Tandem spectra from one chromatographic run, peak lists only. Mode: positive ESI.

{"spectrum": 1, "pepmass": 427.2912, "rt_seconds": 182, "Mz": [114.0654, 129.1006, 137.0938, 169.1022, 172.1085, 183.1510, 185.1641, 196.0615, 213.1626, 215.1409, 216.1359, 229.1562, 230.0910, 247.0430, 257.1010, 258.1453, 340.1037, 425.2521], "height": [12, 8, 8, 9, 10, 12, 25, 7, 10, 100, 11, 17, 7, 8, 7, 7, 7, 7]}

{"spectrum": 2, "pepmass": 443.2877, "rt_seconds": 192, "Mz": [100.0777, 101.0748, 123.0613, 130.0841, 136.0709, 152.0569, 158.1300, 179.0925, 187.1448, 195.1075, 197.1331, 199.1779, 215.1309, 229.1532, 230.1601, 258.0873, 297.1172, 340.0035], "height": [8, 10, 10, 8, 7, 8, 8, 7, 59, 7, 8, 8, 26, 100, 19, 9, 7, 8]}

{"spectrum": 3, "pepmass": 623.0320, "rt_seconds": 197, "Mz": [269.9353, 287.9456, 289.9485, 331.9498, 351.9603, 353.9518, 393.9687, 413.9746, 415.9721, 455.9904, 457.9862, 475.9916, 477.9905, 478.9800, 540.0061, 541.0101, 558.0165, 623.0315], "height": [5, 5, 5, 12, 8, 6, 21, 14, 14, 21, 7, 22, 37, 6, 100, 10, 32, 86]}

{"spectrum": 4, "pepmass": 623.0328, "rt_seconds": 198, "Mz": [287.9460, 289.9440, 290.9252, 331.9520, 351.9615, 353.9584, 393.9699, 413.9755, 415.9716, 455.9879, 457.9840, 475.9949, 477.9906, 478.9816, 540.0066, 541.0106, 558.0181, 623.0342], "height": [5, 10, 5, 15, 9, 7, 25, 17, 13, 19, 8, 25, 38, 7, 100, 16, 35, 92]}

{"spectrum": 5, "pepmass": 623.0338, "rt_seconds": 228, "Mz": [287.9495, 289.9475, 291.9414, 331.9557, 333.9516, 351.9568, 393.9691, 413.9750, 415.9737, 455.9878, 457.9814, 475.9942, 477.9886, 540.0053, 541.0049, 558.0160, 559.0229, 623.0325], "height": [5, 8, 5, 11, 6, 10, 22, 18, 14, 22, 7, 24, 38, 98, 12, 29, 5, 100]}

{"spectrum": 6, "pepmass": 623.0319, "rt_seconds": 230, "Mz": [289.9427, 331.9547, 333.9435, 351.9608, 353.9514, 393.9688, 395.9696, 413.9765, 415.9708, 455.9884, 457.9828, 475.9947, 477.9898, 478.9899, 540.0059, 541.0067, 558.0151, 623.0330], "height": [9, 10, 5, 10, 5, 24, 5, 15, 17, 19, 7, 23, 38, 5, 100, 10, 28, 98]}

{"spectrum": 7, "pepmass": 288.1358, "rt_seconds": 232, "Mz": [117.0732, 143.0881, 150.0717, 188.0629, 203.0436, 210.1431, 242.1002, 243.0945, 244.1137, 254.1332, 260.0227, 260.1088, 261.0934, 261.1177, 270.1287, 271.1396, 286.0778, 288.1361], "height": [3, 3, 2, 3, 2, 2, 5, 2, 3, 5, 2, 14, 2, 5, 9, 4, 6, 100]}

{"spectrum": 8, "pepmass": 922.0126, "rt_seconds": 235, "Mz": [114.0672, 195.1424, 274.0677, 301.1472, 302.1500, 311.1739, 375.1834, 391.1440, 394.1843, 432.2042, 556.2390, 570.2517, 577.2369, 602.2334, 622.0078, 677.9728, 789.9465, 922.0128], "height": [2, 2, 1, 2, 2, 2, 1, 2, 2, 2, 2, 2, 2, 1, 2, 2, 2, 100]}

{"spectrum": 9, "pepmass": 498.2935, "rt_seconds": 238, "Mz": [141.0161, 143.0876, 199.1478, 225.1308, 227.1441, 235.1492, 253.1495, 253.1922, 254.1956, 271.2067, 317.2260, 335.2364, 336.2357, 337.2484, 410.2696, 428.2589, 428.2872, 429.2723], "height": [21, 12, 17, 12, 24, 16, 14, 27, 12, 40, 24, 100, 27, 13, 28, 18, 21, 13]}

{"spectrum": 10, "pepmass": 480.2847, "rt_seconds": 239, "Mz": [145.1027, 158.0825, 183.1162, 199.1457, 209.1315, 211.1473, 223.1418, 225.1272, 225.1645, 227.1440, 235.1480, 253.1584, 261.1624, 317.2278, 335.2350, 336.2399, 353.2466, 410.2604], "height": [18, 28, 23, 25, 32, 27, 18, 19, 17, 58, 30, 29, 18, 55, 100, 26, 28, 29]}

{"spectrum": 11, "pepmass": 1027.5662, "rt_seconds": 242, "Mz": [335.2353, 353.2382, 354.2466, 460.2503, 461.2422, 462.2689, 478.1953, 478.2589, 479.2577, 480.2664, 496.2707, 497.2810, 498.2584, 514.2008, 514.2810, 515.2816, 536.2666, 558.2401], "height": [17, 8, 7, 22, 5, 8, 11, 52, 20, 9, 100, 35, 9, 8, 47, 22, 9, 12]}

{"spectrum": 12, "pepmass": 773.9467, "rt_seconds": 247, "Mz": [319.2415, 337.2504, 338.2550, 462.2658, 463.2691, 464.2675, 480.2757, 481.2795, 482.2790, 498.2860, 499.2903, 500.2883, 516.2979, 517.3010], "height": [3, 15, 4, 100, 29, 9, 42, 12, 4, 29, 9, 3, 10, 3]}

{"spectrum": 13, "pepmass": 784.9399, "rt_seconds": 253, "Mz": [184.0709, 337.2495, 413.2653, 462.2651, 463.2672, 464.2635, 480.2766, 481.2778, 484.2483, 498.2858, 499.2918, 502.2591, 516.3004, 520.2698, 521.2712, 538.2798, 539.2840, 540.2829], "height": [14, 15, 8, 92, 26, 9, 40, 11, 5, 22, 9, 8, 10, 21, 5, 100, 34, 9]}

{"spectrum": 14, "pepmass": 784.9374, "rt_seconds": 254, "Mz": [184.0735, 337.2509, 395.2476, 413.2667, 462.2656, 463.2695, 464.2708, 480.2762, 481.2800, 498.2898, 499.2929, 502.2562, 516.2984, 520.2699, 521.2724, 538.2808, 539.2856, 540.2786], "height": [19, 15, 6, 10, 98, 25, 9, 40, 12, 24, 7, 10, 10, 18, 6, 100, 27, 8]}

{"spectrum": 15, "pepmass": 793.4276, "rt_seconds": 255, "Mz": [319.2395, 337.2508, 338.2488, 462.2677, 463.2690, 464.2722, 480.2782, 481.2762, 482.2828, 498.2865, 499.2900, 500.2143, 516.3016, 520.2745, 538.2768, 539.2791, 554.2516, 560.2622], "height": [5, 15, 5, 100, 38, 10, 42, 13, 5, 29, 9, 12, 17, 9, 50, 13, 7, 5]}

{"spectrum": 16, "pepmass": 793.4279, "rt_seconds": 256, "Mz": [337.2510, 413.2674, 462.2649, 463.2702, 464.2582, 480.2729, 481.2816, 482.2766, 498.2889, 499.2887, 500.2087, 516.2959, 517.2980, 518.2249, 520.2700, 538.2782, 539.2827, 554.2426], "height": [20, 5, 100, 32, 8, 38, 11, 7, 28, 6, 10, 16, 5, 5, 11, 54, 14, 6]}

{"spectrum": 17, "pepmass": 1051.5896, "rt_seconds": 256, "Mz": [462.2664, 463.2705, 480.2765, 481.2822, 482.2780, 498.2882, 499.2917, 500.2889, 516.2979, 517.3005, 518.2979, 533.3260, 534.3301, 538.2791, 539.2822, 1031.5938, 1032.5996, 1033.6000], "height": [64, 20, 73, 23, 9, 100, 32, 10, 85, 27, 11, 24, 8, 57, 14, 62, 40, 21]}

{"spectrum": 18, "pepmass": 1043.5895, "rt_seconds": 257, "Mz": [462.2662, 463.2660, 464.2750, 480.2759, 481.2802, 482.2736, 498.2876, 499.2925, 500.2910, 516.2986, 517.3026, 518.2962, 533.3271, 538.2796, 539.2836, 1031.5928, 1032.5980, 1033.5991], "height": [81, 22, 8, 77, 20, 7, 100, 27, 10, 74, 21, 8, 14, 51, 13, 67, 37, 19]}

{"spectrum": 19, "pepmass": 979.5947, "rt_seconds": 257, "Mz": [335.2352, 337.2496, 338.2566, 353.2479, 410.2672, 428.2779, 446.2885, 447.2950, 462.2658, 463.2700, 464.2978, 465.3027, 480.2751, 481.2809, 482.2826, 498.2873, 499.2904, 516.2968], "height": [5, 17, 5, 4, 6, 12, 25, 8, 100, 31, 23, 6, 34, 11, 3, 16, 5, 4]}

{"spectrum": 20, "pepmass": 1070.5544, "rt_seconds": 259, "Mz": [462.2681, 480.2761, 498.2858, 516.2953, 517.3091, 538.2814, 539.2807, 554.2520, 1031.5916, 1032.6066, 1033.5166, 1033.5909, 1034.5330, 1051.5227, 1052.5402, 1053.5707, 1054.5873, 1055.5737], "height": [33, 31, 33, 39, 12, 100, 36, 15, 11, 13, 14, 12, 14, 29, 16, 41, 26, 13]}

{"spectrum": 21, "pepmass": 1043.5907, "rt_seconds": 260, "Mz": [337.2364, 462.2644, 463.2664, 464.2558, 480.2779, 481.2789, 498.2858, 499.2856, 516.2978, 517.3089, 518.3063, 524.3489, 533.3254, 538.2812, 539.2748, 1031.5930, 1032.5869, 1033.6017], "height": [8, 92, 16, 7, 86, 17, 100, 21, 83, 13, 9, 6, 13, 42, 17, 49, 23, 13]}

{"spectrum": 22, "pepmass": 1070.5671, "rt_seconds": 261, "Mz": [462.2661, 480.2704, 498.2957, 516.2962, 517.2918, 533.3177, 537.3533, 538.2841, 539.2827, 540.2935, 554.2510, 1035.5682, 1051.5251, 1051.5829, 1052.5436, 1053.5667, 1054.5739, 1055.5780], "height": [25, 20, 21, 28, 9, 11, 16, 100, 32, 12, 11, 10, 17, 11, 10, 24, 18, 12]}

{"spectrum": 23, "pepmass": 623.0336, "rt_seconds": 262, "Mz": [289.9452, 331.9561, 351.9595, 352.9406, 353.9558, 393.9705, 413.9745, 415.9714, 455.9846, 457.9814, 475.9957, 477.9872, 478.9867, 525.4434, 540.0061, 541.0087, 558.0175, 623.0329], "height": [6, 11, 8, 5, 5, 25, 16, 16, 21, 5, 22, 44, 5, 8, 96, 12, 32, 100]}

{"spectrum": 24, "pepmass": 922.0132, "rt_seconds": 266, "Mz": [337.2529, 398.2660, 406.1920, 416.2811, 434.2879, 442.3002, 443.2992, 462.2633, 463.2007, 463.2713, 480.2733, 481.2782, 482.2801, 496.3292, 518.3109, 554.2552, 789.9928, 922.0155], "height": [6, 6, 3, 3, 3, 5, 4, 16, 3, 9, 11, 3, 3, 6, 5, 3, 3, 100]}

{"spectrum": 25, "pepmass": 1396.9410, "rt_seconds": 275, "Mz": [412.2841, 413.2867, 430.2941, 431.2971, 448.3036, 449.3073, 466.3146, 467.3184, 468.3228, 931.6266, 932.6298, 933.6343], "height": [15, 4, 32, 9, 32, 9, 100, 28, 5, 31, 19, 5]}

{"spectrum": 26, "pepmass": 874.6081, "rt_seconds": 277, "Mz": [158.0851, 209.1308, 227.1442, 319.2411, 337.2508, 338.2567, 412.2830, 413.2860, 414.2876, 430.2942, 431.2975, 432.2876, 448.3024, 449.3040, 464.2715, 466.3124, 467.3195], "height": [2, 3, 3, 6, 24, 6, 100, 28, 5, 66, 17, 3, 30, 6, 3, 43, 13]}

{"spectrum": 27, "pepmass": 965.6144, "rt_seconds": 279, "Mz": [319.2414, 337.2512, 338.2560, 412.2829, 413.2866, 414.2896, 430.2935, 431.2970, 432.2996, 448.3036, 449.3064, 464.2813, 465.2845, 466.3118, 467.3172, 482.2927, 483.2952, 500.3024], "height": [3, 20, 5, 100, 29, 5, 67, 20, 3, 24, 6, 62, 19, 27, 7, 11, 4, 9]}

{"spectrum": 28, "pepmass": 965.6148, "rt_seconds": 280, "Mz": [319.2400, 337.2510, 338.2556, 412.2827, 413.2861, 414.2876, 430.2931, 431.2968, 448.3029, 449.3074, 464.2812, 465.2859, 466.3112, 467.3167, 482.2917, 483.2938, 500.3025, 501.3026], "height": [4, 20, 5, 100, 30, 5, 67, 20, 25, 8, 82, 23, 31, 8, 15, 4, 13, 4]}

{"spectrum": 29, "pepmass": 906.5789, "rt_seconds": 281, "Mz": [339.2695, 464.2813, 465.2846, 466.2831, 482.2918, 483.2939, 500.3035, 501.3069], "height": [6, 100, 28, 9, 12, 5, 9, 3]}

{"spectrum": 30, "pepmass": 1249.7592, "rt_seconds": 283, "Mz": [464.2834, 465.2828, 466.3080, 467.3181, 482.2932, 483.2941, 484.2885, 500.3032, 501.3073, 502.3040, 503.3056, 522.2870, 965.6135, 966.6180, 999.6054, 1000.6129, 1001.6110, 1002.6047], "height": [47, 11, 6, 2, 33, 11, 4, 100, 30, 10, 3, 3, 4, 3, 47, 30, 13, 5]}

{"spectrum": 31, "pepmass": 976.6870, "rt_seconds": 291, "Mz": [172.1015, 319.2398, 337.2522, 338.2538, 426.2982, 427.3026, 428.3101, 440.3172, 444.3101, 445.3159, 446.3186, 462.3195, 463.3224, 464.2800, 480.3306, 481.3360, 482.3372, 502.3146], "height": [2, 5, 18, 4, 100, 27, 3, 2, 67, 19, 3, 27, 7, 7, 60, 18, 3, 14]}

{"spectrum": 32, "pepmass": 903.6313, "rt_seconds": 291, "Mz": [319.2361, 337.2557, 371.2617, 389.2646, 421.2309, 422.2386, 426.2978, 427.3011, 428.2890, 444.3109, 445.3085, 462.3176, 463.3198, 464.2862, 480.3303, 481.3381, 488.2964, 502.3121], "height": [4, 22, 6, 6, 11, 6, 100, 28, 4, 65, 18, 27, 5, 22, 64, 17, 5, 11]}

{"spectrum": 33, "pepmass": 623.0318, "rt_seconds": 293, "Mz": [130.0856, 269.9341, 291.9406, 331.9535, 349.9695, 351.9616, 393.9717, 413.9770, 415.9713, 455.9866, 475.9946, 477.9906, 478.9910, 540.0051, 541.0067, 558.0182, 559.0243, 623.0328], "height": [12, 6, 5, 14, 6, 8, 23, 13, 13, 23, 25, 38, 5, 100, 10, 35, 5, 96]}

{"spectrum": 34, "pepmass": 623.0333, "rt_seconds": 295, "Mz": [287.9494, 289.9402, 329.9556, 331.9533, 351.9619, 353.9522, 393.9720, 413.9702, 415.9724, 455.9894, 457.9816, 475.9937, 477.9900, 478.9848, 540.0087, 541.0084, 558.0195, 623.0340], "height": [6, 5, 5, 14, 7, 5, 20, 9, 12, 21, 8, 23, 40, 5, 99, 13, 29, 100]}

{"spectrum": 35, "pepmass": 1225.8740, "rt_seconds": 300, "Mz": [355.2617, 356.2651, 373.2718, 374.2759, 375.2778, 391.2827, 392.2888, 781.5591, 799.5730, 800.5782, 817.5839, 818.5854, 819.5901], "height": [45, 12, 100, 27, 3, 8, 2, 3, 8, 4, 28, 15, 4]}

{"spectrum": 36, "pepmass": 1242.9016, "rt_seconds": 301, "Mz": [355.2622, 356.2709, 373.2754, 374.2384, 374.2797, 391.2846, 414.2960, 415.3020, 426.3202, 427.3250, 431.2737, 432.2780, 472.2812, 472.3035, 799.5668, 817.5906, 818.5873, 819.6010], "height": [30, 13, 72, 10, 21, 13, 5, 6, 100, 30, 19, 6, 9, 9, 6, 38, 22, 9]}

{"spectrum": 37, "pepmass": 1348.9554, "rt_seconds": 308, "Mz": [414.2990, 415.3020, 432.3095, 433.3133, 450.3200, 451.3235, 452.3263, 899.6376, 900.6403, 901.6416], "height": [32, 9, 31, 9, 100, 28, 5, 15, 9, 3]}

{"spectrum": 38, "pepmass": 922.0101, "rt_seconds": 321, "Mz": [96.0896, 131.0558, 337.2578, 413.2867, 414.3021, 415.3035, 421.2357, 433.3036, 441.3295, 464.2744, 472.2983, 473.3077, 528.2659, 555.2620, 562.2684, 677.9764, 678.2908, 922.0129], "height": [2, 3, 3, 3, 3, 3, 4, 2, 3, 3, 15, 4, 5, 3, 3, 4, 2, 100]}

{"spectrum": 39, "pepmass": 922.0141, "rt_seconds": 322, "Mz": [241.1993, 301.1546, 355.2695, 365.3074, 383.3354, 415.3073, 421.2285, 425.2439, 436.3745, 472.2611, 472.3052, 473.2924, 473.3186, 488.2929, 510.2915, 528.2651, 562.2631, 922.0184], "height": [3, 3, 4, 5, 9, 3, 7, 3, 3, 5, 21, 4, 5, 3, 3, 6, 3, 100]}

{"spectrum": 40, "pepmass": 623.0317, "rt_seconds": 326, "Mz": [287.9481, 289.9432, 291.9409, 331.9529, 351.9620, 353.9541, 393.9702, 413.9761, 415.9742, 455.9879, 457.9848, 475.9937, 477.9903, 478.9738, 540.0052, 541.0095, 558.0164, 623.0308], "height": [5, 8, 6, 11, 7, 6, 21, 15, 14, 19, 7, 20, 36, 5, 95, 11, 30, 100]}

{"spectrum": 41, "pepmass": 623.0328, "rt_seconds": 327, "Mz": [287.9502, 289.9426, 331.9550, 351.9605, 353.9584, 393.9694, 395.9659, 413.9785, 415.9737, 455.9888, 457.9854, 475.9942, 477.9859, 478.9806, 540.0043, 541.0080, 558.0173, 623.0309], "height": [5, 8, 15, 9, 5, 20, 5, 17, 14, 17, 7, 20, 34, 5, 100, 12, 36, 88]}

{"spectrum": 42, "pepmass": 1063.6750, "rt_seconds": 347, "Mz": [104.1063, 184.0729, 185.0762, 258.1052, 502.3275, 507.2452, 518.3203, 520.3381, 521.3411, 522.3392, 526.3270, 527.3317, 544.3387, 545.3377, 546.3439, 566.3237, 567.3263, 1063.6772], "height": [31, 55, 5, 3, 7, 7, 3, 87, 27, 6, 4, 3, 100, 31, 5, 20, 7, 9]}

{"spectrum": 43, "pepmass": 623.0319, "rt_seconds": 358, "Mz": [269.9369, 289.9444, 331.9506, 333.9551, 351.9606, 353.9488, 393.9686, 413.9804, 415.9740, 455.9889, 457.9843, 475.9962, 477.9885, 540.0070, 541.0076, 558.0148, 559.0216, 623.0313], "height": [5, 7, 15, 6, 10, 7, 22, 16, 17, 21, 6, 17, 41, 100, 11, 30, 5, 86]}

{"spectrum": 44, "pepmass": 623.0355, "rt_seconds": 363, "Mz": [269.9291, 274.9341, 289.9428, 290.9289, 331.9499, 351.9629, 353.9581, 393.9713, 413.9738, 415.9733, 455.9894, 457.9812, 475.9925, 477.9887, 540.0051, 541.0148, 558.0178, 623.0318], "height": [6, 6, 9, 6, 17, 13, 6, 27, 14, 14, 17, 11, 28, 39, 100, 11, 29, 89]}

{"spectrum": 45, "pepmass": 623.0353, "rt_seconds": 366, "Mz": [289.9448, 290.9291, 329.9561, 331.9547, 351.9536, 353.9572, 393.9691, 413.9746, 415.9733, 455.9887, 457.9833, 475.9939, 477.9907, 478.9879, 540.0076, 541.0069, 558.0136, 623.0344], "height": [7, 5, 5, 14, 12, 7, 25, 14, 17, 18, 8, 23, 42, 6, 93, 13, 34, 100]}

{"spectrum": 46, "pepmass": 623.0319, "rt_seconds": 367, "Mz": [125.9931, 287.9478, 289.9448, 291.9346, 331.9567, 351.9594, 391.9773, 393.9680, 413.9763, 415.9734, 455.9821, 457.9863, 475.9923, 477.9883, 540.0060, 541.0089, 558.0189, 623.0316], "height": [5, 5, 7, 6, 12, 9, 5, 25, 12, 16, 24, 7, 23, 43, 100, 14, 30, 88]}

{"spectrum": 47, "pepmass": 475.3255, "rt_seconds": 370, "Mz": [109.1007, 127.0822, 137.0018, 137.0462, 138.0496, 139.0509, 144.0846, 147.1070, 159.1394, 170.0949, 172.1239, 179.0869, 185.1380, 201.1638, 279.2326, 439.3045, 472.3015, 473.3212], "height": [4, 3, 6, 100, 23, 3, 3, 3, 3, 3, 4, 3, 3, 3, 5, 4, 7, 21]}

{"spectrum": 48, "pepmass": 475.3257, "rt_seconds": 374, "Mz": [137.0458, 138.0476, 179.0930, 189.1138, 235.1669, 279.2356, 415.2685, 416.2278, 416.2695, 433.2849], "height": [100, 10, 4, 2, 2, 3, 16, 2, 4, 4]}

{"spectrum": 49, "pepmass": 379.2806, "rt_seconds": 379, "Mz": [114.0682, 281.0121, 314.1952, 321.2021, 331.2178, 337.2043, 343.2195, 354.1725, 355.2082, 377.2672, 377.3651, 379.2824], "height": [8, 5, 5, 7, 7, 13, 10, 6, 7, 5, 9, 100]}

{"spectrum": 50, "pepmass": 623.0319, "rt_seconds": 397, "Mz": [287.9453, 289.9466, 291.9382, 331.9504, 351.9642, 393.9713, 395.9684, 413.9742, 415.9726, 455.9873, 457.9833, 475.9882, 477.9871, 478.9841, 540.0040, 541.0089, 558.0157, 623.0346], "height": [8, 11, 7, 17, 10, 33, 6, 14, 15, 21, 8, 25, 55, 6, 100, 17, 38, 94]}

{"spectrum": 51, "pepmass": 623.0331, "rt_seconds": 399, "Mz": [269.9331, 290.9279, 311.9499, 331.9527, 333.9480, 351.9505, 393.9684, 413.9743, 415.9695, 455.9865, 457.9766, 475.9933, 477.9901, 540.0056, 541.0062, 558.0171, 559.0198, 623.0322], "height": [6, 5, 5, 20, 5, 9, 22, 13, 17, 20, 7, 31, 43, 95, 12, 32, 6, 100]}

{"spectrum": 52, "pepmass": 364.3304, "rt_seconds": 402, "Mz": [95.0889, 121.0697, 122.0708, 123.1178, 124.0316, 124.0507, 126.0667, 139.0742, 145.0522, 146.0621, 152.0703, 184.0726, 294.3106, 335.2600, 336.3413, 362.2733, 362.3585, 364.3315], "height": [2, 2, 2, 2, 1, 3, 10, 7, 1, 2, 1, 1, 6, 2, 2, 2, 2, 100]}

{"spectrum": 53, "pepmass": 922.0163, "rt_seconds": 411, "Mz": [146.9834, 182.0686, 184.0751, 267.2705, 486.4380, 556.4920, 625.5225, 626.5258, 636.8032, 726.5225, 749.4961, 784.5748, 789.9695, 790.0074, 808.4951, 808.5691, 809.5700, 922.0125], "height": [28, 7, 18, 6, 6, 7, 13, 10, 6, 6, 12, 6, 7, 7, 7, 26, 14, 100]}

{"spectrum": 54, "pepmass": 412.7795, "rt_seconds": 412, "Mz": [105.0705, 124.9983, 163.0144, 184.0713, 258.0515, 298.2730, 319.2085, 322.2125, 337.1428, 337.2067, 338.2025, 339.2197, 340.2129, 355.2259, 357.2282, 360.2268, 377.2733, 410.2964], "height": [8, 9, 10, 12, 8, 11, 8, 9, 11, 100, 14, 13, 9, 22, 12, 9, 7, 8]}

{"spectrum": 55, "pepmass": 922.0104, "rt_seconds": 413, "Mz": [146.9820, 184.0755, 267.2653, 301.1345, 302.1442, 421.2498, 518.3229, 542.4826, 625.5167, 724.5015, 749.5157, 782.5520, 783.5394, 783.5803, 808.5390, 809.5519, 809.5877, 922.0083], "height": [32, 10, 7, 17, 8, 8, 7, 9, 13, 12, 14, 8, 8, 9, 12, 8, 11, 100]}

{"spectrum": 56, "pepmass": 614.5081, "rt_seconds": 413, "Mz": [123.0437, 124.9948, 141.0209, 177.1080, 184.0662, 319.1697, 355.2204, 403.3503, 404.3544, 421.3430, 571.4043, 572.4720, 573.4641, 574.4688, 575.4948, 612.4233, 612.5000, 614.5112], "height": [12, 2, 2, 3, 4, 2, 2, 11, 5, 3, 2, 16, 10, 7, 2, 2, 5, 100]}

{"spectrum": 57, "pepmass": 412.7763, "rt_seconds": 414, "Mz": [163.0044, 163.0208, 184.0747, 240.1024, 298.2738, 319.1921, 320.2086, 331.2168, 337.2066, 338.2076, 339.2178, 355.2173, 356.2113, 357.2227, 360.2232, 377.2377, 377.2649, 411.2153], "height": [5, 8, 9, 7, 10, 16, 6, 6, 100, 32, 17, 13, 6, 10, 11, 6, 10, 6]}

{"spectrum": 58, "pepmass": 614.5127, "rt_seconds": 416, "Mz": [107.0960, 113.0862, 128.1470, 184.0686, 264.2693, 305.1237, 313.2092, 403.3553, 431.2344, 571.4623, 572.4565, 573.4726, 574.4827, 575.4805, 576.5084, 611.3376, 612.4966, 614.5123], "height": [2, 2, 2, 5, 3, 2, 2, 3, 2, 2, 20, 5, 9, 4, 2, 2, 7, 100]}

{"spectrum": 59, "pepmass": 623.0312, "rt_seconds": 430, "Mz": [289.9390, 329.9580, 331.9538, 333.9484, 351.9572, 371.9709, 393.9699, 413.9727, 415.9671, 455.9882, 457.9935, 475.9938, 477.9101, 477.9912, 540.0074, 541.0089, 558.0188, 623.0299], "height": [9, 7, 14, 7, 10, 7, 33, 19, 15, 30, 11, 26, 7, 38, 100, 15, 37, 85]}

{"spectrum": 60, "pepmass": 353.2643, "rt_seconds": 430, "Mz": [98.9829, 104.1080, 124.9786, 125.0004, 125.0333, 143.0249, 184.0286, 184.0741, 199.0763, 221.1143, 229.1937, 264.2689, 265.2723, 280.3237, 281.1050, 287.1837, 312.2008, 336.2690], "height": [5, 5, 5, 17, 7, 5, 6, 100, 5, 11, 6, 35, 7, 6, 5, 6, 5, 5]}

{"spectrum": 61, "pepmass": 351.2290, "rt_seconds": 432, "Mz": [95.0735, 98.9812, 107.0840, 109.0991, 124.9988, 150.0977, 183.9845, 184.0742, 185.0787, 203.0234, 203.1113, 221.1175, 264.2441, 264.2731, 265.2793, 278.2880, 327.1652, 336.2560], "height": [6, 7, 6, 8, 24, 6, 5, 100, 8, 6, 6, 22, 15, 27, 7, 7, 6, 7]}

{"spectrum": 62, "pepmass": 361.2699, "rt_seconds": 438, "Mz": [96.0778, 102.0920, 107.0883, 109.1019, 124.9997, 184.0738, 185.0781, 204.8908, 250.2504, 264.2381, 264.2697, 278.2370, 278.2772, 279.2754, 319.1743, 319.2222, 337.2057, 361.2699], "height": [5, 4, 5, 10, 13, 100, 15, 5, 7, 7, 36, 10, 18, 4, 5, 8, 10, 65]}

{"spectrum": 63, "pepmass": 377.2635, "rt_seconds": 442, "Mz": [163.1003, 180.1339, 207.1359, 237.1361, 248.1726, 249.1026, 249.1456, 250.1534, 263.1291, 276.2377, 289.1304, 289.1747, 290.1462, 290.1781, 335.1632, 337.2380, 358.3534, 375.2243], "height": [9, 11, 8, 9, 23, 12, 100, 7, 7, 9, 6, 36, 6, 11, 8, 8, 16, 20]}

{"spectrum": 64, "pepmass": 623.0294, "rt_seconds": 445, "Mz": [287.9482, 289.9450, 331.9496, 333.9415, 351.9595, 371.9604, 393.9648, 413.9718, 415.9727, 416.9637, 455.9868, 457.9793, 475.9952, 477.9881, 540.0023, 541.0082, 558.0141, 623.0321], "height": [8, 8, 18, 7, 10, 7, 27, 12, 29, 7, 21, 8, 32, 41, 100, 11, 39, 96]}

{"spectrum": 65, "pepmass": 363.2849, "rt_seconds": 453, "Mz": [113.0683, 147.1456, 149.0758, 149.1181, 168.1045, 170.9746, 184.0771, 185.0740, 234.1606, 303.2268, 321.1884, 321.2359, 321.2670, 345.2830, 346.3170, 361.2715, 361.3622, 363.2835], "height": [2, 3, 2, 2, 3, 2, 3, 2, 2, 2, 2, 2, 3, 2, 2, 4, 2, 100]}

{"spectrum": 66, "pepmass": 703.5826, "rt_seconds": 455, "Mz": [184.0729, 185.0759, 363.2839, 364.2884, 365.2973], "height": [46, 3, 100, 22, 3]}

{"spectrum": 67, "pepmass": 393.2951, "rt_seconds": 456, "Mz": [105.0712, 108.8482, 109.0982, 174.9953, 184.0742, 191.1804, 207.1185, 229.1072, 251.1593, 264.2625, 269.0514, 328.1649, 350.1629, 351.2518, 352.2558, 391.2594, 391.2993, 393.2949], "height": [1, 1, 1, 1, 4, 1, 1, 1, 1, 2, 1, 1, 1, 17, 3, 1, 1, 100]}

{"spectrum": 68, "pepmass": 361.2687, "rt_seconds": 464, "Mz": [95.0653, 97.0265, 125.0001, 140.0045, 184.0728, 264.2726, 267.0576, 273.1361, 285.2303, 298.1136, 303.1015, 319.2253, 320.2256, 321.1784, 359.2979, 361.2700], "height": [2, 1, 3, 1, 15, 2, 1, 1, 2, 1, 1, 23, 5, 2, 1, 100]}

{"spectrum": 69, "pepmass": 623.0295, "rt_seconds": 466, "Mz": [289.9467, 290.9302, 331.9513, 351.9612, 373.9658, 393.9677, 413.9788, 415.9563, 455.9799, 457.9774, 475.9953, 477.9881, 478.9870, 540.0024, 541.0092, 558.0156, 559.0239, 623.0293], "height": [10, 7, 11, 9, 7, 26, 14, 10, 18, 8, 20, 36, 10, 79, 13, 37, 7, 100]}

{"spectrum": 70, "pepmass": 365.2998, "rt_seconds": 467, "Mz": [149.0136, 171.0087, 184.0725, 264.2698, 270.1914, 278.2875, 319.2881, 321.1547, 365.2997], "height": [3, 3, 15, 4, 3, 3, 3, 2, 100]}

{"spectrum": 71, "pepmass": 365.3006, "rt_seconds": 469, "Mz": [124.9906, 149.0242, 184.0447, 184.0725, 198.1147, 264.2719, 365.2991], "height": [4, 8, 7, 16, 4, 19, 100]}

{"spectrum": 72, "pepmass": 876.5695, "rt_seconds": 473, "Mz": [146.9823, 164.9924, 184.0745, 506.3666, 603.5159, 604.5360, 625.5191, 626.4703, 626.5209, 749.5183, 750.5117, 751.5110, 806.5781, 808.4307, 808.5916, 809.4876, 809.5887, 810.5682], "height": [72, 10, 23, 6, 13, 13, 44, 7, 30, 50, 21, 6, 6, 8, 100, 6, 60, 13]}

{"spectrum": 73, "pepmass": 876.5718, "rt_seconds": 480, "Mz": [146.9822, 184.0389, 184.0733, 421.2264, 603.5370, 604.5386, 625.4453, 625.5153, 626.5244, 749.4342, 749.5067, 750.4558, 750.5118, 808.5779, 809.4659, 809.5916, 810.5339, 810.5822], "height": [77, 7, 33, 7, 10, 13, 9, 48, 27, 14, 56, 7, 29, 100, 8, 37, 9, 14]}

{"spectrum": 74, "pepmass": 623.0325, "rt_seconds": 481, "Mz": [248.9721, 331.9527, 351.9484, 373.9675, 393.9705, 413.9763, 415.9735, 455.9283, 455.9837, 457.9778, 475.9919, 477.9897, 478.9825, 540.0079, 541.0013, 558.0201, 559.0140, 623.0328], "height": [7, 18, 7, 8, 26, 11, 16, 7, 25, 7, 17, 32, 6, 100, 8, 30, 6, 67]}

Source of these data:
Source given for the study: animalia
Mass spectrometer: maXis
Preparation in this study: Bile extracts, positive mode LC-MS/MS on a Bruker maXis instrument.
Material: bile
Method: positive mode LC-MS/MS, maXis
Project: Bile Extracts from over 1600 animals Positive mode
